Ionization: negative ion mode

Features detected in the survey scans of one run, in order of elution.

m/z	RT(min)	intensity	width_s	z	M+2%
101.963	14.59	2.0e1	31	-	-
241.857	14.59	1.1e1	10	-	-
143.890	14.59	1.0e1	9	-	-
354.191	14.59	1.0e1	11	-	-
137.005	14.59	6.1e0	9	-	-
448.236	14.61	3.6e1	15	-	-
146.917	14.61	1.5e1	11	-	-
102.928	14.61	1.5e1	11	-	-
161.889	14.62	2.6e1	10	-	-
833.488	14.62	1.5e1	9	-	-
199.844	14.62	1.1e1	18	-	-
201.886	14.64	2.6e1	42	-	-
258.813	14.64	1.3e1	11	-	-
174.860	14.66	2.2e1	10	-	-
169.872	14.66	1.3e1	17	-	-
136.886	14.66	1.3e1	15	-	-
180.843	14.66	7.1e0	8	-	-
260.810	14.71	1.5e1	17	-	-
817.495	14.71	1.1e1	10	-	-
745.479	14.71	9.1e0	8	-	-
167.966	14.73	1.0e1	7	-	-
346.822	14.76	8.3e0	12	-	-
112.981	14.78	2.7e1	21	-	-
136.889	14.78	1.7e1	6	-	-
178.879	14.78	1.1e1	17	-	-
142.883	14.79	2.1e1	9	-	-
254.834	14.79	1.1e1	9	-	-
475.149	14.79	8.1e0	8	-	-
242.855	14.81	3.2e1	12	-	-
167.871	14.81	1.0e1	18	-	-
182.930	14.83	2.5e1	18	-	-
102.961	14.83	1.5e1	11	-	-
140.894	14.83	1.2e1	14	-	-
176.847	14.86	2.0e1	12	-	-
241.855	14.86	1.9e1	12	-	-
171.885	14.86	1.5e1	10	-	-
324.814	14.86	1.0e1	7	-	-
262.817	14.90	2.2e1	5	-	-
144.918	14.90	2.2e1	28	-	-
148.896	14.90	7.1e0	7	-	-
196.894	14.91	1.2e1	7	-	-
126.905	14.91	1.1e1	9	-	-
202.884	14.93	1.6e1	10	-	-
114.930	14.95	2.7e1	7	-	-
241.858	14.95	2.3e1	12	-	-
240.899	14.96	2.6e1	12	-	-
425.238	14.96	1.0e1	6	-	-
485.262	14.98	2.8e1	17	-	-
925.197	14.98	2.4e1	11	-	-
593.131	14.98	2.0e1	5	-	-
113.923	14.98	1.8e1	27	-	-
244.852	15.00	3.8e1	35	-	-
293.167	15.00	1.7e1	11	-	-
143.893	15.00	1.6e1	11	-	-
136.885	15.00	1.6e1	22	-	-
243.858	15.02	2.5e1	11	-	-
187.885	15.02	1.3e1	13	-	-
174.855	15.03	3.7e1	30	-	-
236.865	15.03	1.6e1	10	-	-
256.814	15.05	2.5e1	11	-	-
101.964	15.05	1.8e1	23	-	-
190.884	15.05	1.2e1	11	-	-
239.861	15.07	1.8e1	8	-	-
262.806	15.10	2.9e1	7	-	-
102.931	15.10	2.2e1	49	-	-
176.852	15.12	2.1e1	16	-	-
261.809	15.12	1.8e1	8	-	-
353.192	15.12	1.4e1	6	-	-
216.845	15.13	2.0e1	21	-	-
125.924	15.13	1.3e1	16	-	-
245.809	15.13	9.2e0	6	-	-
174.859	15.15	2.5e1	11	-	-
182.931	15.15	1.3e1	6	-	-
136.888	15.17	1.7e1	8	-	-
322.776	15.17	1.5e1	9	-	-
925.199	15.19	3.2e1	6	-	-
148.894	15.19	2.1e1	30	-	-
475.147	15.19	1.2e1	10	-	-
118.922	15.20	3.7e1	12	-	-
485.268	15.27	3.3e1	16	-	-
142.888	15.27	2.6e1	7	-	-
199.843	15.27	2.4e1	10	-	-
338.785	15.27	1.5e1	10	-	-
353.184	15.27	1.1e1	5	-	-
114.932	15.29	2.1e1	30	-	-
144.917	15.29	1.7e1	8	-	-
577.071	15.30	1.9e1	6	-	-
293.167	15.32	2.4e1	18	-	-
714.153	15.32	2.0e1	8	-	-
144.888	15.36	3.6e1	26	-	-
260.810	15.36	2.1e1	7	-	-
477.142	15.36	2.0e1	10	-	-
187.886	15.36	1.4e1	6	-	-
199.846	15.37	2.5e1	10	-	-
114.928	15.37	1.8e1	6	-	-
234.863	15.39	3.2e1	30	-	-
200.848	15.39	3.1e1	7	-	-
259.805	15.39	1.8e1	7	-	-
136.890	15.41	1.3e1	10	-	-
140.894	15.42	2.3e1	17	-	-
256.811	15.42	1.8e1	14	-	-
216.847	15.44	2.0e1	16	-	-
278.982	15.44	1.3e1	11	-	-
237.864	15.46	2.7e1	7	-	-
143.892	15.46	2.3e1	7	-	-
190.879	15.46	2.1e1	18	-	-
182.929	15.46	1.1e1	8	-	-
789.195	15.47	1.8e1	15	1	-
637.124	15.47	1.4e1	8	-	-
817.493	15.49	2.3e1	11	-	-
118.922	15.51	2.8e1	22	-	-
140.896	15.51	2.1e1	10	-	-
577.056	15.51	1.9e1	14	-	-
258.808	15.51	1.8e1	7	-	-
575.074	15.51	1.4e1	6	-	-
126.902	15.51	1.2e1	7	-	-
477.137	15.53	1.7e1	7	-	-
326.181	15.53	1.5e1	8	-	-
146.891	15.54	2.6e1	12	-	-
486.280	15.54	1.7e1	18	-	-
125.926	15.54	1.4e1	23	-	-
146.896	15.56	3.2e1	6	-	-
234.811	15.56	1.1e1	10	-	-
148.897	15.58	2.0e1	16	-	-
132.918	15.58	1.5e1	21	-	-
188.877	15.58	1.3e1	11	-	-
339.778	15.58	8.1e0	9	-	-
927.182	15.58	8.1e0	7	-	-
234.862	15.59	2.4e1	5	-	-
421.216	15.63	2.1e1	9	-	-
143.895	15.63	1.9e1	27	-	-
274.786	15.63	1.3e1	8	-	-
261.807	15.64	2.2e1	14	-	-
322.773	15.64	1.5e1	7	-	-
259.808	15.64	1.4e1	10	-	-
199.846	15.66	3.3e1	11	-	-
216.845	15.68	2.1e1	19	-	-
599.365	15.70	1.2e1	7	-	-
242.862	15.71	2.7e1	27	-	-
167.869	15.71	1.5e1	8	-	-
187.881	15.71	9.1e0	13	-	-
613.368	15.75	3.3e1	6	-	-
142.885	15.75	2.9e1	19	-	-
234.815	15.75	1.6e1	7	-	-
421.206	15.75	1.6e1	14	-	-
260.808	15.75	1.4e1	6	-	-
474.137	15.75	1.4e1	4	-	-
198.886	15.76	2.1e1	8	-	-
255.224	15.78	2.3e1	5	-	-
262.810	15.78	2.0e1	19	-	-
234.862	15.80	2.1e1	9	-	-
1001.220	15.80	1.5e1	9	-	-
167.874	15.80	1.4e1	13	-	-
637.120	15.81	2.6e1	10	-	-
102.930	15.81	2.0e1	24	-	-
1002.239	15.81	1.0e1	8	-	-
200.885	15.83	2.5e1	7	-	-
805.591	15.83	2.2e1	20	-	-
136.888	15.83	1.9e1	15	-	-
145.894	15.83	1.5e1	4	-	-
164.891	15.85	3.7e1	11	-	-
160.929	15.85	1.2e1	7	-	-
325.174	15.87	3.5e1	10	-	-
178.838	15.87	2.4e1	7	-	-
805.604	15.87	2.0e1	9	-	-
174.855	15.87	1.7e1	8	-	-
425.343	15.87	1.5e1	8	-	-
256.815	15.87	1.5e1	6	-	-
683.449	15.87	1.4e1	9	-	-
274.773	15.87	1.1e1	5	-	-
198.854	15.87	1.0e1	14	-	-
169.871	15.88	2.5e1	43	-	-
239.862	15.88	2.5e1	28	-	-
148.891	15.88	9.1e0	6	-	-
259.812	15.90	2.1e1	11	-	-
201.846	15.90	1.9e1	6	-	-
805.175	15.92	1.5e1	27	-	-
627.392	15.92	1.1e1	9	-	-
178.939	15.92	6.8e0	9	-	-
136.885	15.93	2.1e1	17	-	-
806.597	15.93	1.9e1	7	-	-
125.921	15.93	1.5e1	7	-	-
715.160	15.93	1.4e1	7	-	-
322.768	15.93	1.2e1	17	-	-
485.264	15.95	3.6e1	9	-	-
198.887	15.95	1.6e1	8	-	-
261.809	15.95	1.4e1	11	-	-
805.579	15.97	2.4e1	10	-	-
234.865	15.97	1.6e1	8	-	-
237.862	15.98	1.8e1	5	-	-
144.918	15.98	1.7e1	7	-	-
421.224	15.98	1.6e1	5	-	-
184.854	15.98	1.6e1	10	-	-
174.858	16.00	1.5e1	7	-	-
236.809	16.00	1.5e1	18	-	-
123.897	16.00	5.1e0	9	-	-
355.143	16.02	8.1e0	15	-	-
118.924	16.04	2.6e1	30	-	-
114.929	16.04	2.3e1	48	-	-
325.168	16.04	2.3e1	13	-	-
692.524	16.04	1.3e1	8	-	-
143.890	16.05	1.6e1	12	-	-
142.885	16.05	1.6e1	8	-	-
283.770	16.05	1.5e1	6	-	-
116.185	16.05	1.4e1	6	-	-
220.816	16.05	1.3e1	9	-	-
167.871	16.05	1.2e1	6	-	-
256.809	16.05	1.1e1	8	-	-
926.191	16.07	2.9e1	11	-	-
216.848	16.07	2.2e1	16	-	-
293.164	16.09	1.4e1	18	-	-
1001.220	16.10	1.4e1	8	-	-
805.595	16.12	2.6e1	7	-	-
278.983	16.14	2.5e1	9	-	-
219.974	16.14	2.3e1	10	-	-
268.771	16.15	1.1e1	11	-	-
309.160	16.15	6.1e0	10	-	-
144.916	16.17	2.7e1	45	-	-
136.888	16.17	2.0e1	7	-	-
806.607	16.17	1.9e1	10	-	-
116.182	16.19	2.3e1	20	-	-
144.879	16.19	2.3e1	14	-	-
142.882	16.19	1.9e1	9	-	-
125.920	16.19	1.2e1	8	-	-
190.882	16.19	1.0e1	20	-	-
159.890	16.22	2.2e1	8	-	-
593.141	16.22	1.9e1	14	-	-
118.921	16.26	2.3e1	14	-	-
169.870	16.26	1.9e1	12	-	-
637.128	16.26	1.6e1	7	-	-
169.982	16.26	1.3e1	15	-	-
368.966	16.26	1.2e1	8	-	-
228.844	16.26	9.1e0	7	-	-
1002.218	16.27	1.0e1	14	-	-
234.811	16.29	3.4e1	16	-	-
102.927	16.29	1.4e1	11	-	-
168.984	16.29	1.0e1	12	-	-
178.939	16.31	6.1e0	10	-	-
337.192	16.31	5.1e0	9	-	-
101.967	16.33	7.1e0	12	-	-
184.857	16.34	3.3e1	33	-	-
176.839	16.34	1.5e1	11	-	-
246.815	16.34	1.2e1	24	-	-
808.609	16.34	1.0e1	7	-	-
178.834	16.36	2.4e1	37	-	-
691.524	16.36	1.9e1	22	-	-
715.158	16.36	1.4e1	10	-	-
244.804	16.36	1.2e1	8	-	-
169.979	16.38	2.0e1	9	-	-
236.811	16.38	1.6e1	10	-	-
198.860	16.38	1.4e1	4	-	-
237.803	16.38	6.5e0	6	-	-
180.835	16.39	1.8e1	17	-	-
501.120	16.39	1.3e1	8	-	-
185.857	16.39	1.2e1	31	-	-
148.893	16.39	9.1e0	12	-	-
811.145	16.39	9.1e0	11	-	-
385.701	16.41	1.7e1	18	-	-
299.766	16.41	1.3e1	13	-	-
140.891	16.41	9.1e0	10	-	-
715.548	16.41	8.1e0	12	-	-
132.920	16.43	1.7e1	20	-	-
759.572	16.43	1.3e1	7	-	-
219.817	16.43	1.2e1	4	-	-
180.976	16.43	8.3e0	7	-	-
234.813	16.44	3.6e1	11	-	-
637.137	16.44	1.8e1	10	-	-
425.340	16.44	1.0e1	5	-	-
268.767	16.44	9.2e0	5	-	-
218.819	16.46	2.5e1	17	-	-
161.886	16.46	1.9e1	11	-	-
158.885	16.46	1.6e1	13	-	-
183.847	16.46	9.0e0	13	-	-
325.172	16.48	3.1e1	44	-	-
156.888	16.48	1.7e1	9	-	-
692.506	16.48	1.5e1	7	-	-
483.620	16.48	1.3e1	7	-	-
485.271	16.50	2.5e1	7	-	-
126.904	16.50	1.9e1	13	-	-
927.223	16.50	1.7e1	12	-	-
228.847	16.50	1.4e1	9	-	-
681.494	16.50	1.1e1	6	-	-
242.861	16.50	7.1e0	6	-	-
114.929	16.51	1.8e1	11	-	-
130.987	16.51	1.0e1	6	-	-
398.226	16.51	1.0e1	10	-	-
362.708	16.51	8.4e0	13	-	-
240.863	16.53	1.3e1	12	-	-
168.980	16.53	1.2e1	6	-	-
695.524	16.53	1.0e1	7	-	-
294.171	16.53	8.1e0	12	-	-
260.800	16.53	6.7e0	10	-	-
180.985	16.55	8.1e0	10	-	-
385.692	16.56	1.5e1	16	-	-
715.160	16.56	1.2e1	4	-	-
234.861	16.56	5.5e0	7	-	-
397.210	16.58	3.5e1	22	-	-
278.979	16.58	3.1e1	11	-	-
467.338	16.58	1.7e1	6	-	-
501.123	16.58	1.2e1	7	-	-
142.870	16.58	6.1e0	7	-	-
239.864	16.58	4.1e0	9	-	-
685.158	16.60	4.1e0	6	-	-
789.188	16.61	1.4e1	7	-	-
242.817	16.61	9.1e0	6	-	-
318.982	16.61	7.1e0	7	-	-
126.899	16.63	1.8e1	12	-	-
125.923	16.63	1.4e1	9	-	-
222.832	16.63	1.0e1	7	-	-
144.878	16.65	2.3e1	13	-	-
197.849	16.65	9.1e0	9	-	-
196.994	16.65	8.3e0	12	-	-
299.763	16.65	7.1e0	5	-	-
1002.244	16.67	1.0e1	8	-	-
735.125	16.67	1.0e1	9	-	-
716.164	16.67	5.1e0	5	-	-
219.975	16.68	3.2e1	13	-	-
637.132	16.68	1.9e1	5	-	-
180.985	16.68	1.0e1	9	-	-
418.965	16.70	7.1e0	14	-	-
117.105	16.70	6.1e0	8	-	-
593.132	16.72	2.1e1	20	-	-
344.875	16.72	1.1e1	10	-	-
245.810	16.72	7.1e0	10	-	-
299.246	16.73	6.1e0	9	-	-
485.276	16.75	2.7e1	10	-	-
425.083	16.75	1.4e1	8	-	-
485.263	16.77	2.7e1	16	-	-
156.887	16.77	1.1e1	5	-	-
167.874	16.77	1.0e1	10	-	-
805.195	16.77	6.1e0	9	-	-
441.239	16.77	5.1e0	6	-	-
116.185	16.78	1.5e1	13	-	-
789.172	16.78	1.5e1	5	-	-
262.801	16.78	6.1e0	8	-	-
126.900	16.80	2.4e1	20	-	-
927.208	16.80	1.9e1	14	-	-
116.089	16.80	1.2e1	9	-	-
322.707	16.80	6.1e0	5	-	-
807.608	16.82	2.1e1	11	-	-
218.818	16.82	2.0e1	7	-	-
161.884	16.82	1.3e1	36	-	-
451.308	16.82	1.0e1	9	-	-
198.856	16.84	1.8e1	35	-	-
715.165	16.84	1.4e1	7	-	-
143.890	16.84	6.1e0	9	-	-
258.972	16.85	2.7e1	17	-	-
682.487	16.85	1.1e1	12	-	-
693.504	16.85	1.0e1	8	-	-
117.362	16.85	4.1e0	11	-	-
116.095	16.87	6.8e0	7	-	-
425.090	16.89	1.7e1	9	-	-
265.130	16.89	1.2e1	10	-	-
696.515	16.89	6.3e0	5	-	-
397.213	16.90	3.4e1	15	-	-
383.689	16.90	2.0e1	13	-	-
132.918	16.92	1.8e1	35	-	-
126.929	16.92	4.1e0	6	-	-
216.844	16.94	1.1e1	5	-	-
185.853	16.94	6.1e0	10	-	-
159.886	16.95	1.8e1	21	-	-
135.900	16.95	9.1e0	10	-	-
668.469	16.95	6.1e0	8	-	-
201.850	16.97	3.3e1	11	-	-
184.857	16.97	2.8e1	12	-	-
234.810	16.97	2.2e1	9	-	-
160.886	16.97	2.1e1	14	-	-
167.870	16.97	1.6e1	32	-	-
158.885	16.97	1.3e1	23	-	-
295.176	16.97	1.3e1	10	-	-
180.832	16.97	9.1e0	9	-	-
741.145	16.97	5.1e0	9	-	-
118.924	16.99	2.1e1	10	-	-
116.181	16.99	1.8e1	20	-	-
143.894	16.99	9.1e0	10	-	-
128.034	16.99	8.1e0	8	-	-
142.879	17.01	1.8e1	26	-	-
485.260	17.02	3.3e1	7	-	-
465.322	17.04	2.9e1	6	-	-
132.921	17.04	1.5e1	7	-	-
339.193	17.06	1.1e1	12	-	-
283.771	17.06	8.1e0	5	-	-
268.979	17.07	8.1e0	4	-	-
168.983	17.09	1.0e1	16	-	-
485.269	17.11	2.7e1	13	-	-
760.591	17.11	2.6e1	8	-	-
805.179	17.11	1.5e1	7	1	-
102.928	17.11	1.3e1	14	-	-
265.141	17.11	1.1e1	8	-	-
135.896	17.11	1.0e1	12	-	-
258.969	17.12	2.6e1	12	-	-
501.123	17.12	1.9e1	10	-	-
270.772	17.12	1.5e1	15	-	-
130.989	17.12	1.2e1	16	-	-
144.915	17.14	2.3e1	26	-	-
638.133	17.14	1.1e1	7	-	-
268.768	17.14	1.0e1	4	-	-
594.137	17.16	1.4e1	6	-	-
202.849	17.16	1.3e1	16	-	-
146.957	17.16	1.3e1	13	-	-
